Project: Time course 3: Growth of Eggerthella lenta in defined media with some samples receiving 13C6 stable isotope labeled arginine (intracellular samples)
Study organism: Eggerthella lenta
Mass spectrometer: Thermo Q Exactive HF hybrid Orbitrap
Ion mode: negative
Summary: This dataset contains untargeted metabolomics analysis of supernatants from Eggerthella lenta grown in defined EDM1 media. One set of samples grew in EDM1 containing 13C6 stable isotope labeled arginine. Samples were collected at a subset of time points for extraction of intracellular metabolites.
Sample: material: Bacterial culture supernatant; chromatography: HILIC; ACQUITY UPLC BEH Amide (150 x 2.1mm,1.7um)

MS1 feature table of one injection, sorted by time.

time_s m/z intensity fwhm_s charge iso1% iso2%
286 136.8946 9.9e3 12 - - -
286 155.0463 8.6e3 10 - - -
287 275.9061 4.4e4 127 - - -
287 403.8318 3.0e4 74 - - -
287 214.8197 2.3e4 13 - - -
287 241.8274 1.4e4 14 - - -
287 260.9164 1.4e4 66 - - -
287 122.9756 1.2e4 8 - - -
287 246.8954 1.1e4 7 - - -
287 351.8676 1.0e4 21 - - -
287 105.0173 9.4e3 12 - - -
287 148.9390 2.4e4 10 - - -
287 352.8533 2.0e4 46 - - -
287 214.8911 1.7e4 10 - - -
287 118.9268 1.5e4 19 - - -
287 232.7641 1.2e4 39 - - -
287 192.8904 1.2e4 29 - - -
287 379.8657 1.1e4 22 - - -
287 235.9928 8.8e3 20 - - -
287 188.9494 7.6e3 5 - - -
288 180.9191 4.3e4 57 - - -
288 191.9285 4.0e4 33 - - -
288 117.0213 1.0e4 45 - - -
288 100.0405 8.8e3 11 - - -
289 338.8594 4.3e4 57 - - -
289 223.9123 2.4e4 9 - - -
289 370.8395 2.1e4 29 - - -
289 100.9535 2.0e4 36 - - -
289 185.8959 1.9e4 50 - - -
289 343.8205 1.8e4 61 - - -
289 118.0299 1.2e4 39 - - -
289 367.8578 7.8e3 6 - - -
290 190.9765 3.3e4 22 - - -
290 146.9714 2.8e4 15 - - -
290 335.8623 2.5e4 45 - - -
290 178.9160 1.9e4 20 - - -
290 188.8878 1.8e4 70 - - -
290 210.8843 1.6e4 15 - - -
290 305.8610 1.2e4 45 - - -
290 246.9286 9.3e3 7 - - -
